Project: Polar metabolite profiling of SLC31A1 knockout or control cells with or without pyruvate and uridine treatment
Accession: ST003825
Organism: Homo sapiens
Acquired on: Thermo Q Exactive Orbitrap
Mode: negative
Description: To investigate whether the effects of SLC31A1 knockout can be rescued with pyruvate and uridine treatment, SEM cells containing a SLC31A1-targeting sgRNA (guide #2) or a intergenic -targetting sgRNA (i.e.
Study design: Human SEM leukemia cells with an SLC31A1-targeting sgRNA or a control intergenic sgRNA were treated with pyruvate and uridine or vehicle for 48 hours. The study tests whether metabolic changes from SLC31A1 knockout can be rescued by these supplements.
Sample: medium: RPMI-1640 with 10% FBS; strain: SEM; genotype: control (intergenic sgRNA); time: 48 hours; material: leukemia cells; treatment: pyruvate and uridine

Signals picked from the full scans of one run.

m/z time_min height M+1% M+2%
395.000 4.54 5.2e6 - -
138.980 4.54 2.7e6 - -
394.764 4.54 2.4e6 - -
147.015 4.54 1.5e6 - -
257.953 4.56 9.1e6 - -
258.092 4.56 6.8e6 - -
257.867 4.56 3.6e6 - -
177.979 4.59 4.1e6 - -
395.174 4.59 3.9e6 - -
395.008 4.61 7.6e6 - -
394.759 4.61 4.2e6 - -
225.997 4.61 3.8e6 - -
215.987 4.61 2.6e6 - -
112.987 4.61 1.8e6 - -
156.001 4.61 1.6e6 - -
108.004 4.61 1.5e6 - -
307.023 4.63 2.4e6 - -
171.015 4.64 5.5e6 - -
162.002 4.64 5.2e6 - -
175.982 4.64 2.1e6 - -
228.008 4.64 1.7e6 - -
235.977 4.64 1.6e6 - -
307.014 4.66 1.7e6 - -
260.992 4.66 3.1e7 - -
199.010 4.66 1.6e7 - -
153.993 4.66 1.0e7 - -
226.008 4.66 5.7e6 - -
106.996 4.66 5.3e6 - -
205.974 4.66 2.7e6 - -
259.971 4.66 2.4e6 - -
198.014 4.66 1.9e6 - -
257.946 4.68 3.2e6 - -
256.974 4.69 5.6e6 - -
258.026 4.69 2.2e6 - -
138.943 4.69 1.5e6 - -
275.980 4.71 5.3e7 - -
303.975 4.71 4.7e7 - -
231.982 4.71 2.6e7 - -
174.984 4.71 1.6e7 18 -
154.985 4.71 1.0e7 - -
170.995 4.71 8.1e6 - -
244.974 4.71 7.6e6 - -
277.975 4.71 5.6e6 - -
353.975 4.71 3.2e6 - -
321.985 4.71 2.7e6 - -
229.998 4.71 2.3e6 - -
189.979 4.71 1.5e6 - -
245.982 4.74 8.7e6 - -
274.980 4.74 8.4e6 - -
258.095 4.74 4.9e6 - -
124.987 4.74 3.5e6 - -
395.180 4.74 3.3e6 - -
202.987 4.74 2.9e6 - -
197.481 4.74 2.2e6 - -
243.985 4.74 1.5e6 - -
257.865 4.75 3.0e6 - -
350.976 4.76 1.4e8 - -
307.989 4.76 7.0e7 - -
110.991 4.76 3.3e7 - -
140.982 4.76 1.8e7 - -
123.999 4.76 9.1e6 - -
794.940 4.76 8.5e6 - -
106.996 4.76 4.5e6 - -
352.981 4.76 2.8e6 - -
305.978 4.76 1.6e6 - -
88.106 4.76 1.6e6 - -
156.001 4.76 1.5e6 - -
394.881 4.78 2.3e6 - -
395.914 4.78 2.2e6 - -
152.989 4.78 2.1e8 - -
217.987 4.78 6.2e6 - -
175.010 4.78 5.1e6 - -
398.966 4.80 5.2e6 - -
257.938 4.80 2.0e6 - -
122.991 4.81 5.4e7 - -
276.988 4.81 3.3e7 - -
260.987 4.81 2.6e7 - -
231.990 4.81 2.5e7 - -
155.993 4.81 1.8e7 - -
301.011 4.81 6.9e6 - -
199.983 4.81 6.4e6 - -
134.007 4.81 3.5e6 - -
123.986 4.81 2.8e6 - -
795.941 4.81 2.2e6 - -
178.987 4.81 2.0e6 - -
308.991 4.83 6.9e6 - -
257.868 4.83 5.0e6 - -
394.751 4.83 3.4e6 - -
111.994 4.83 2.7e6 - -
153.988 4.83 2.3e6 - -
168.046 4.83 1.7e6 - -
141.985 4.83 1.7e6 - -
258.027 4.85 2.0e6 - -
169.992 4.86 1.1e8 - -
139.989 4.86 2.6e7 - -
198.990 4.86 1.0e7 - -
151.981 4.86 8.2e6 - -
123.994 4.86 5.0e6 - -
394.924 4.88 1.1e7 - -
307.023 4.88 2.6e6 - -
229.987 4.88 2.9e8 13 -
138.020 4.88 2.9e7 - -
257.967 4.88 2.1e7 - -
257.993 4.88 1.8e7 - -
258.000 4.88 8.8e6 - -
304.978 4.88 7.3e6 - -
204.979 4.88 6.1e6 - -
395.000 4.88 5.8e6 - -
261.995 4.88 5.6e6 - -
197.977 4.88 2.7e6 - -
184.023 4.88 2.5e6 - -
259.971 4.88 2.3e6 - -
147.030 4.88 2.2e6 - -
258.010 4.90 7.7e6 - -
153.993 4.91 1.1e7 16 -
258.095 4.91 5.1e6 - -
188.984 4.91 2.2e6 - -
152.983 4.91 1.8e6 - -
275.972 4.93 5.3e6 - -
111.994 4.93 2.5e6 - -
108.003 4.93 1.8e6 - -
126.968 4.93 1.8e6 - -
257.981 4.95 2.6e9 14 11
261.215 4.95 3.1e6 - -
278.983 4.95 3.0e6 - -
790.942 4.96 3.4e8 36 22
200.018 4.96 2.3e7 - -
106.996 4.96 5.8e6 - -
185.969 4.96 4.8e6 - -
87.884 4.96 4.3e6 - -
112.987 4.96 2.8e6 - -
88.107 4.96 1.8e6 - -
277.991 4.98 3.6e6 - -
396.961 4.98 1.9e8 - -
197.987 4.98 1.1e8 - -
122.991 4.98 5.4e7 - -
138.020 4.98 3.0e7 - -
394.944 4.98 1.9e7 - -
394.939 4.98 1.7e7 - -
205.987 4.98 1.1e7 - -
172.023 4.98 9.5e6 - -
230.981 4.98 8.0e6 - -
228.979 4.98 7.1e6 - -
258.090 4.98 6.1e6 - -
94.996 4.98 4.7e6 - -
154.996 4.98 3.3e6 - -
232.986 4.98 3.2e6 - -
154.003 4.98 3.0e6 - -
352.981 4.98 2.6e6 - -
201.002 4.98 1.9e6 - -
194.011 4.98 1.8e6 - -
138.986 5.01 3.7e8 - -
259.977 5.01 2.3e8 - -
213.992 5.01 2.2e7 14 -
257.996 5.01 2.0e7 - -
257.963 5.01 6.9e6 - -
394.931 5.01 6.1e6 - -
174.002 5.01 3.4e6 - -
229.959 5.01 3.2e6 - -
176.984 5.01 1.9e6 - -
396.022 5.03 1.9e6 - -
153.997 5.03 3.8e8 7 -
216.979 5.03 6.9e6 - -
214.987 5.03 3.8e6 - -
232.993 5.03 3.2e6 - -
189.979 5.03 3.0e6 - -
258.004 5.05 6.7e6 - -
394.965 5.06 2.3e9 16 -
306.986 5.06 5.6e8 - -
308.981 5.06 5.1e7 14 -
397.964 5.06 3.2e7 - -
233.982 5.06 1.4e7 - -
395.171 5.06 5.2e6 - -
98.743 5.06 5.0e6 - -
305.970 5.06 4.3e6 - -
123.994 5.06 3.9e6 - -
258.026 5.06 1.9e6 - -
140.990 5.06 1.6e6 - -
206.990 5.06 1.6e6 - -
258.100 5.07 2.4e6 - -
395.925 5.07 2.0e6 - -
260.980 5.08 3.1e7 - -
394.758 5.08 4.2e6 - -
139.985 5.08 3.2e6 - -
243.985 5.08 2.1e6 - -
277.994 5.10 4.3e6 - -
198.002 5.10 4.1e6 - -
164.018 5.10 3.9e6 - -
258.007 5.10 3.4e6 - -
257.937 5.10 2.5e6 - -
112.987 5.10 2.3e6 - -
394.882 5.10 2.3e6 - -
241.974 5.10 2.0e6 - -
262.984 5.12 2.9e6 - -
394.987 5.13 7.6e6 - -
171.988 5.13 7.0e6 - -
212.984 5.13 6.7e6 - -
258.095 5.13 4.7e6 - -
395.180 5.13 3.7e6 - -
398.958 5.15 5.7e6 - -
